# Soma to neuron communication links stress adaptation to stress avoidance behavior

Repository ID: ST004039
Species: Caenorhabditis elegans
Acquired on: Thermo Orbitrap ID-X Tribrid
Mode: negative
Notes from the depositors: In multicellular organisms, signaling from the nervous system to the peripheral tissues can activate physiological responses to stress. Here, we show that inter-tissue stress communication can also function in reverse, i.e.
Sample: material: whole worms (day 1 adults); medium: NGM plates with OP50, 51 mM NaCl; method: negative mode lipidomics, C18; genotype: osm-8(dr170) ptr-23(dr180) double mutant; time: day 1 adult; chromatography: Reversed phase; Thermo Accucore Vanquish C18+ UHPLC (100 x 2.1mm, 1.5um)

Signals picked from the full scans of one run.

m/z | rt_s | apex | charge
577.3229 | 753 | 5.6e4 | -
416.0216 | 753 | 4.9e4 | -
644.5467 | 753 | 4.9e4 | -
483.3325 | 753 | 4.8e4 | -
603.3020 | 753 | 4.6e4 | -
842.5902 | 754 | 3.0e5 | 1
477.2339 | 754 | 1.9e5 | -
391.2334 | 754 | 7.1e4 | -
701.5129 | 754 | 7.0e4 | -
559.3486 | 754 | 6.6e4 | -
521.2601 | 754 | 5.6e4 | -
281.1030 | 754 | 5.0e4 | -
399.3114 | 754 | 4.7e4 | -
543.3174 | 754 | 4.6e4 | -
439.3426 | 754 | 4.5e4 | -
808.5490 | 756 | 3.5e5 | 1
709.5512 | 756 | 3.4e5 | 1
519.2809 | 756 | 1.5e5 | 1
863.5645 | 756 | 1.4e5 | 1
792.5757 | 756 | 1.2e5 | -
459.2960 | 756 | 6.3e4 | -
455.3740 | 756 | 5.1e4 | -
563.3072 | 756 | 5.0e4 | -
261.1706 | 756 | 4.9e4 | -
270.2155 | 756 | 4.8e4 | -
517.2287 | 756 | 4.6e4 | -
474.2860 | 756 | 4.6e4 | -
339.2175 | 756 | 4.4e4 | -
846.5255 | 757 | 3.7e5 | 1
431.2284 | 757 | 2.7e5 | -
433.2076 | 757 | 2.5e5 | -
864.6113 | 757 | 1.2e5 | 1
575.3436 | 757 | 6.6e4 | -
469.2803 | 757 | 4.9e4 | -
491.2131 | 757 | 4.7e4 | -
798.5643 | 759 | 1.5e5 | 1
339.1447 | 759 | 1.0e5 | -
529.2652 | 759 | 8.0e4 | -
416.2368 | 759 | 6.5e4 | -
446.2473 | 759 | 4.9e4 | -
577.2865 | 759 | 4.9e4 | -
281.1758 | 760 | 4.7e4 | -
962.6091 | 762 | 2.4e5 | 1
720.3547 | 763 | 1.4e5 | -
573.2914 | 763 | 5.2e4 | -
883.5810 | 763 | 5.1e4 | -
786.5645 | 765 | 1.6e5 | 1
365.2670 | 765 | 7.6e4 | -
848.5412 | 766 | 9.3e4 | -
390.1847 | 766 | 7.1e4 | -
437.2389 | 766 | 5.6e4 | -
820.5969 | 766 | 5.2e4 | -
821.6376 | 766 | 4.7e4 | -
543.4628 | 768 | 2.2e5 | 1
301.0928 | 768 | 5.2e4 | -
551.2710 | 768 | 4.9e4 | -
894.6217 | 769 | 2.0e5 | 1
258.1427 | 769 | 4.6e4 | -
515.3222 | 771 | 5.4e4 | -
402.2212 | 771 | 5.1e4 | -
788.5437 | 772 | 3.2e5 | 1
722.5125 | 772 | 9.7e4 | -
559.3123 | 772 | 6.9e4 | -
892.5292 | 772 | 5.1e4 | -
950.6085 | 772 | 5.0e4 | -
563.2708 | 772 | 4.7e4 | -
810.5260 | 774 | 2.7e5 | 1
760.5492 | 774 | 8.8e4 | -
334.1588 | 774 | 6.2e4 | -
627.5555 | 774 | 6.1e4 | -
467.3375 | 774 | 4.8e4 | -
1357.0874 | 774 | 4.5e4 | -
690.5518 | 775 | 3.8e5 | 1
663.5335 | 775 | 1.5e5 | -
645.2953 | 775 | 1.4e5 | 1
769.5805 | 775 | 1.2e5 | 1
773.6142 | 775 | 7.3e4 | -
389.1451 | 775 | 5.9e4 | -
509.2602 | 775 | 5.1e4 | -
453.3583 | 775 | 4.8e4 | -
815.6610 | 777 | 2.4e5 | 1
850.5959 | 777 | 1.6e5 | 1
748.5275 | 777 | 6.9e4 | -
834.5257 | 777 | 6.8e4 | -
395.1920 | 777 | 6.2e4 | -
736.5280 | 778 | 1.7e5 | 1
760.5278 | 778 | 1.4e5 | -
819.6223 | 780 | 3.2e5 | 1
543.2809 | 780 | 4.7e4 | -
938.6092 | 782 | 2.8e5 | 1
792.5751 | 782 | 1.5e5 | 1
784.5112 | 782 | 9.5e4 | 1
742.5380 | 782 | 8.6e4 | -
859.5822 | 782 | 6.1e4 | -
843.5942 | 782 | 4.6e4 | -
253.1808 | 782 | 4.5e4 | -
746.5335 | 783 | 7.9e4 | -
443.3011 | 783 | 6.2e4 | -
609.4732 | 783 | 6.1e4 | -
302.1689 | 783 | 5.0e4 | -
483.3323 | 783 | 5.0e4 | -
780.5541 | 785 | 1.1e5 | -
770.5690 | 785 | 8.9e4 | -
900.5935 | 785 | 8.0e4 | -
810.5644 | 786 | 6.6e4 | -
455.3738 | 786 | 5.5e4 | -
772.5487 | 788 | 2.1e5 | 1
1488.1002 | 788 | 1.1e5 | 1
520.2841 | 788 | 5.1e4 | -
499.3638 | 788 | 4.6e4 | -
495.4778 | 789 | 2.1e5 | -
880.6060 | 789 | 1.3e5 | -
806.5693 | 789 | 7.2e4 | -
409.3320 | 789 | 4.9e4 | -
584.5255 | 791 | 6.9e4 | -
906.6216 | 792 | 4.6e4 | -
705.3162 | 794 | 1.8e5 | 1
393.3735 | 794 | 6.3e4 | -
926.6092 | 795 | 3.1e5 | 1
718.3142 | 795 | 2.3e5 | 1
767.5418 | 795 | 4.8e4 | -
848.5831 | 795 | 4.7e4 | -
527.5042 | 797 | 3.0e5 | 1
699.5777 | 797 | 1.7e5 | 1
673.5043 | 797 | 1.2e5 | -
270.2518 | 797 | 4.6e4 | -
685.5044 | 798 | 1.4e5 | -
587.3072 | 798 | 4.7e4 | -
690.5074 | 800 | 2.7e5 | 1
859.6506 | 800 | 2.1e5 | 1
847.5812 | 800 | 7.6e4 | -
822.5259 | 800 | 7.3e4 | -
431.2647 | 800 | 6.6e4 | -
820.5623 | 800 | 5.4e4 | -
725.5287 | 801 | 1.9e5 | 1
811.5296 | 801 | 5.8e4 | -
851.6483 | 804 | 3.2e5 | 1
774.5645 | 804 | 5.9e4 | -
457.4260 | 806 | 3.7e5 | 1
449.3609 | 806 | 2.4e5 | 1
762.5435 | 807 | 3.3e5 | 1
727.5277 | 807 | 1.9e5 | -
860.5413 | 807 | 9.1e4 | -
575.2706 | 807 | 5.1e4 | -
852.6115 | 809 | 2.6e5 | 1
894.6219 | 809 | 1.9e5 | 1
577.4812 | 809 | 8.7e4 | -
748.5490 | 809 | 6.5e4 | -
267.1601 | 809 | 4.7e4 | -
772.5490 | 812 | 2.9e5 | 1
437.3058 | 812 | 2.7e5 | 1
736.5282 | 812 | 1.5e5 | 1
782.5698 | 812 | 1.3e5 | 1
698.5124 | 812 | 9.7e4 | -
674.5090 | 812 | 8.0e4 | -
950.6091 | 812 | 8.0e4 | -
635.4890 | 812 | 7.7e4 | -
798.5643 | 812 | 6.9e4 | -
729.6246 | 814 | 2.4e5 | 1
596.5259 | 814 | 2.1e5 | 1
836.5416 | 814 | 1.1e5 | 1
792.5542 | 814 | 7.6e4 | -
744.5547 | 814 | 6.7e4 | -
716.5232 | 815 | 2.8e5 | -
628.5522 | 817 | 2.9e5 | 1
810.5646 | 817 | 2.7e5 | 1
906.6220 | 817 | 2.1e5 | 1
848.5414 | 817 | 1.2e5 | 1
771.5734 | 818 | 1.2e5 | -
776.5804 | 820 | 2.6e5 | 1
710.3138 | 820 | 1.9e5 | -
713.2883 | 820 | 1.5e5 | -
952.6250 | 820 | 1.5e5 | 1
723.5201 | 821 | 1.5e5 | -
453.4311 | 821 | 8.6e4 | -
626.5364 | 823 | 3.0e5 | 1
762.5438 | 823 | 1.4e5 | -
566.5150 | 823 | 1.3e5 | -
712.5258 | 823 | 5.3e4 | -
964.6248 | 824 | 1.9e5 | 1
774.5438 | 824 | 1.6e5 | 1
782.5697 | 826 | 1.7e5 | 1
701.5296 | 826 | 6.8e4 | -
885.5974 | 826 | 6.5e4 | -
688.5289 | 826 | 5.2e4 | -
289.9926 | 826 | 4.8e4 | -
690.5075 | 827 | 2.6e5 | 1
473.2747 | 827 | 8.7e4 | -
467.3739 | 827 | 5.8e4 | -
573.2914 | 827 | 5.7e4 | -
577.2865 | 827 | 5.4e4 | -
509.2602 | 827 | 5.1e4 | -
346.1585 | 827 | 5.0e4 | -
469.3168 | 827 | 4.5e4 | -
830.5310 | 829 | 3.3e5 | 1
939.6644 | 829 | 1.6e5 | 1
1498.0653 | 829 | 9.4e4 | -
455.3375 | 829 | 7.4e4 | -
711.5201 | 829 | 7.0e4 | -
547.3122 | 829 | 6.8e4 | -
